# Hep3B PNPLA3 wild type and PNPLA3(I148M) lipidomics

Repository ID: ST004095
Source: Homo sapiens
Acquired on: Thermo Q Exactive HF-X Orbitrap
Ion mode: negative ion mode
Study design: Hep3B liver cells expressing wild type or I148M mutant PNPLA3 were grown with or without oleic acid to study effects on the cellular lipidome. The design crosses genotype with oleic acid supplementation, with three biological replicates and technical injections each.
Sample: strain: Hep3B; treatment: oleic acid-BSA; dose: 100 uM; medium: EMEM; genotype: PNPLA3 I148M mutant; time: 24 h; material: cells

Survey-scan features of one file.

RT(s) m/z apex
850 1232.7485 4.8e4
850 776.5813 4.3e4
851 769.6232 1.8e5
851 816.6121 1.6e5
851 653.5483 9.4e4
851 626.5279 7.0e4
851 1464.8942 5.0e4
852 840.6126 3.0e5
852 897.6322 2.4e5
852 1196.7884 2.4e5
852 991.6579 1.8e5
852 590.5517 1.1e5
852 934.6545 9.8e4
853 846.5976 3.9e5
853 826.6404 2.1e5
853 844.6068 2.1e5
853 866.6288 1.5e5
853 1036.5696 1.1e5
853 1367.8418 7.1e4
853 906.6225 5.1e4
853 1104.5562 4.2e4
854 884.6283 1.1e5
854 665.6195 5.5e4
855 871.6160 2.6e5
855 743.6049 1.8e5
855 970.5880 5.7e4
855 239.0923 5.5e4
856 214.4860 1.5e5
856 673.4817 1.0e5
856 939.6040 7.2e4
856 1689.2058 4.9e4
856 984.5567 4.6e4
857 888.5738 2.2e5
857 1030.5533 8.3e4
857 833.1803 5.6e4
857 699.4969 4.9e4
857 208.4079 4.7e4
858 965.6424 2.7e5
859 1620.2152 2.6e5
859 858.5267 1.8e5
859 1622.2200 1.6e5
859 963.5684 1.5e5
859 995.6012 1.2e5
859 1594.1949 1.1e5
859 839.6562 1.0e5
859 885.5588 7.0e4
859 924.6499 2.6e5
859 1648.2389 2.0e5
859 910.6422 1.1e5
859 848.5940 1.1e5
860 795.6373 4.2e5
860 726.6458 3.3e5
860 906.5463 2.6e5
860 849.5976 2.4e5
860 1673.2495 2.0e5
860 786.5273 1.6e5
860 688.5890 1.4e5
860 771.4918 1.3e5
860 1644.2703 1.2e5
860 832.1749 1.1e5
860 851.3328 9.1e4
860 1617.2521 8.9e4
860 214.6561 8.1e4
860 866.0049 8.0e4
861 1584.1928 3.4e5
861 836.6189 2.1e5
861 1542.1470 1.7e5
861 770.9599 1.4e5
861 214.6612 7.1e4
862 900.5297 2.1e5
862 988.5802 1.9e5
862 832.5333 1.8e5
862 1139.7512 1.3e5
862 1582.2329 1.1e5
862 770.1646 9.9e4
862 884.5581 9.2e4
862 832.4894 9.1e4
863 1516.1326 4.1e5
863 1646.2302 3.1e5
863 799.6068 2.7e5
863 942.5801 1.0e5
864 962.5659 2.6e5
864 844.5998 2.2e5
864 862.6358 2.1e5
864 1626.1652 1.7e5
864 1643.2673 1.4e5
864 302.8292 1.2e5
864 208.1518 1.1e5
864 1672.2473 1.1e5
865 1555.2144 2.6e5
865 214.4845 2.4e5
865 1621.2182 2.3e5
865 1138.7460 1.8e5
865 511.4734 1.3e5
865 1506.1464 1.3e5
865 1539.1139 9.4e4
866 880.5304 3.9e5
866 858.5461 3.5e5
866 744.9253 2.6e5
866 1600.1492 1.6e5
866 796.5676 1.4e5
866 746.5210 1.2e5
866 948.5173 1.2e5
866 946.5869 9.6e4
866 751.5275 7.7e4
866 397.3684 7.3e4
866 828.5164 1.7e5
866 942.4995 1.4e5
866 1512.0960 1.4e5
866 612.5581 1.3e5
866 750.5101 1.3e5
866 636.5567 1.1e5
866 208.1572 1.0e5
866 613.5599 9.1e4
866 807.5594 7.2e4
867 817.5803 4.0e5
867 917.6145 3.0e5
867 744.1935 2.3e5
867 738.6710 1.5e5
867 916.5697 1.3e5
867 926.5255 6.6e4
868 776.5587 3.5e5
868 902.6018 2.8e5
868 763.6020 1.1e5
869 803.5851 1.9e5
869 1336.8553 1.1e5
869 790.5592 1.0e5
869 1608.1960 6.6e4
870 888.5738 3.2e5
870 694.5998 1.8e5
870 1148.7670 1.5e5
870 1449.8447 1.3e5
871 829.5985 1.3e5
871 825.6485 1.1e5
871 1030.5530 9.3e4
871 832.1568 9.0e4
871 840.6137 7.7e4
871 666.5102 7.1e4
871 903.6039 6.6e4
872 1262.7597 1.3e5
872 1688.2039 4.9e4
873 819.5946 8.7e4
873 900.5396 5.1e4
873 833.1792 4.6e4
874 968.5827 3.1e5
874 688.5891 2.1e5
874 760.5141 7.4e4
874 989.5840 6.2e4
874 984.5580 4.1e4
874 302.8325 4.1e4
875 994.5979 1.7e5
875 214.4829 1.6e5
875 756.5782 1.1e5
875 910.6433 8.8e4
875 1037.5741 7.4e4
875 947.5898 6.8e4
875 1689.2071 5.5e4
875 1335.8501 1.3e5
875 991.6344 6.3e4
875 1031.5567 5.3e4
875 898.5818 5.2e4
875 1644.2715 5.0e4
875 786.5294 4.2e4
876 1452.8935 7.4e4
876 917.5766 6.4e4
876 211.0971 6.1e4
877 764.5583 1.5e5
877 776.6025 1.0e5
877 733.5591 7.3e4
877 1062.5840 7.1e4
877 803.5647 6.8e4
877 750.5864 5.2e4
877 942.5701 5.1e4
877 1179.7822 4.5e4
877 824.5815 4.3e4
878 776.5452 1.7e5
878 708.6153 1.3e5
878 894.6287 1.0e5
878 779.5647 7.8e4
878 853.6608 7.2e4
878 780.6373 6.5e4
878 474.2854 4.9e4
878 248.9526 4.2e4
879 897.6319 3.2e5
879 1036.5703 1.1e5
879 892.6069 1.1e5
879 930.5465 7.5e4
879 857.6144 6.5e4
879 1033.6078 5.4e4
879 718.5632 5.0e4
879 959.6025 4.9e4
880 862.5590 2.6e5
880 1164.7629 2.3e5
880 769.6214 1.8e5
880 650.5729 9.7e4
880 1104.5572 5.8e4
880 924.5302 5.1e4
880 825.6376 5.0e4
880 319.1156 4.5e4
881 244.9852 1.4e5
881 736.5745 9.2e4
881 668.5845 7.1e4
881 886.6455 5.9e4
881 895.6321 5.4e4
882 898.6356 1.8e5
882 1423.8281 1.4e5
882 864.5728 1.1e5
882 965.6198 8.3e4
882 1309.8348 7.6e4
882 1397.8503 6.7e4
882 1251.8202 4.5e4
883 1321.3273 5.0e4
883 883.6262 6.6e4
884 884.6388 3.5e5
884 692.5451 2.3e5
884 1249.8150 1.5e5
884 778.6363 8.9e4
884 899.6404 5.9e4
884 1391.3162 4.5e4
885 624.5575 2.4e5
885 829.6047 1.5e5
885 612.5577 1.1e5
886 732.5548 1.5e5
886 882.6242 1.3e5
886 1100.7072 5.2e4
887 680.5457 7.2e4
887 1305.8417 4.4e4
887 756.5773 4.1e4
888 876.6247 2.5e5
888 300.0965 9.8e4
888 986.7154 8.0e4
888 1310.8399 6.2e4
888 207.0883 5.0e4
890 885.6428 2.1e5
890 674.4848 5.3e4
891 803.5894 1.7e5
891 1002.7099 8.5e4
891 657.4749 8.1e4
891 871.5765 4.3e4
891 1219.8042 1.6e5
891 750.5862 5.6e4
891 629.4433 4.6e4
892 777.6349 2.0e5
892 649.5140 1.2e5
892 1173.8000 8.2e4
892 216.8793 6.7e4
892 828.5889 6.3e4
892 1044.8569 4.5e4
892 218.8776 4.3e4
893 1132.7711 3.9e5
893 676.5890 2.9e5
893 1095.8537 2.7e5
893 744.5821 1.8e5
893 769.5718 1.7e5
893 811.5823 1.3e5
893 1308.7358 8.7e4
893 1382.7394 8.5e4
893 219.8784 7.3e4
893 742.6322 7.1e4
893 1330.7225 5.5e4
893 595.3254 5.5e4
893 214.4801 5.4e4
893 860.5896 5.2e4
893 242.9945 5.2e4
893 221.8785 5.2e4
893 224.8800 5.1e4
893 1967.3873 4.2e4
894 1314.7521 2.6e5
894 1168.7515 1.9e5
894 1195.7699 9.4e4
894 866.5891 8.9e4
894 1038.6777 8.5e4
894 1262.7376 8.1e4
894 407.1688 8.1e4
894 1075.8843 6.7e4
894 204.9400 6.2e4
894 234.9292 5.7e4
894 202.9392 4.2e4
895 222.8779 1.4e5
895 220.8771 7.4e4
895 214.4834 6.3e4
896 805.6437 2.2e5
896 685.5065 4.0e4
898 774.5872 9.9e4
898 741.5687 4.4e4
899 872.6839 2.8e5
899 840.6575 2.7e5
899 875.6861 1.1e5
899 706.5995 6.3e4
899 782.5710 5.6e4
899 719.5874 5.1e4
899 940.6708 4.2e4
900 1482.9041 2.6e5
900 838.5585 2.3e5
900 906.5466 8.0e4
900 820.6078 7.1e4
900 828.5775 4.3e4
900 900.5318 4.2e4
900 844.6068 4.1e4
900 783.6377 1.1e5
900 866.6299 8.2e4
900 979.6347 7.6e4
900 1162.7395 6.5e4
900 1006.7047 6.3e4
901 1381.8569 3.1e5
901 718.5616 4.8e4
901 202.9285 4.2e4
902 1449.8446 7.9e4
902 751.5153 6.2e4
903 1161.7342 8.4e4
904 794.6109 1.7e5
904 870.5636 8.2e4
904 1348.8155 4.6e4
905 650.5733 2.8e5
905 1194.7750 2.5e5
905 911.6482 2.3e5
905 509.4583 4.1e4
906 784.5869 3.4e5
906 726.6257 3.4e5
906 613.5051 1.9e5
906 692.5841 8.7e4
906 680.6202 8.6e4
906 1193.7895 7.2e4
906 315.2539 5.9e4
906 1236.7210 5.6e4
906 215.1285 4.6e4
906 771.3963 4.1e4
907 1106.7555 2.5e5
907 425.4002 2.0e5
907 236.1052 1.6e5
907 411.3844 1.5e5
907 1288.7373 1.4e5
907 1234.0425 1.3e5
907 629.4921 1.2e5
907 255.2329 7.7e4
907 739.5549 7.6e4
907 239.0923 7.5e4
907 681.6188 7.5e4
907 311.2229 6.6e4
907 1007.8973 6.5e4
907 682.5987 6.5e4
907 784.6439 5.6e4
907 285.2071 5.5e4
907 1347.8126 5.4e4
907 212.8814 5.3e4
907 309.1710 5.2e4
907 745.5627 5.1e4
907 1263.0432 5.1e4
907 1356.7231 4.8e4
907 658.5114 4.7e4
907 852.5743 4.5e4
907 980.6384 4.3e4
907 618.8516 4.3e4
907 229.1806 4.2e4
907 488.8935 4.1e4
908 495.4785 4.1e5
908 1260.0578 3.3e5
908 439.4156 2.9e5
908 523.5096 2.3e5
908 325.1842 2.1e5
908 395.3893 1.9e5
908 1204.7936 1.5e5
908 206.9723 1.3e5
908 339.1999 1.1e5
908 204.9701 9.9e4
908 214.4833 8.7e4
908 297.2436 8.5e4
908 1142.7338 7.5e4
908 249.0361 7.4e4
908 479.4471 6.5e4
908 242.1760 5.8e4
908 243.1963 5.7e4
908 465.4309 5.6e4
908 229.1443 5.4e4
908 369.3374 5.1e4
908 283.1917 5.0e4
908 265.1479 4.7e4
908 732.5545 4.4e4
908 257.2120 4.1e4
909 294.9529 1.8e5
909 743.5954 1.7e5
909 332.9218 1.2e5
909 483.4421 9.5e4
909 336.9416 8.9e4
909 283.2643 8.5e4
909 715.5527 7.8e4
909 757.6472 7.7e4
909 313.2384 7.1e4
909 508.8762 6.3e4
909 383.3532 6.2e4
909 210.8837 5.9e4
909 773.6416 5.8e4
909 409.3113 5.5e4
909 414.8894 5.5e4
909 398.9120 5.1e4
909 462.8800 4.9e4
909 486.9968 4.6e4
909 466.8996 4.3e4
909 327.2540 4.2e4
910 701.5842 3.3e5
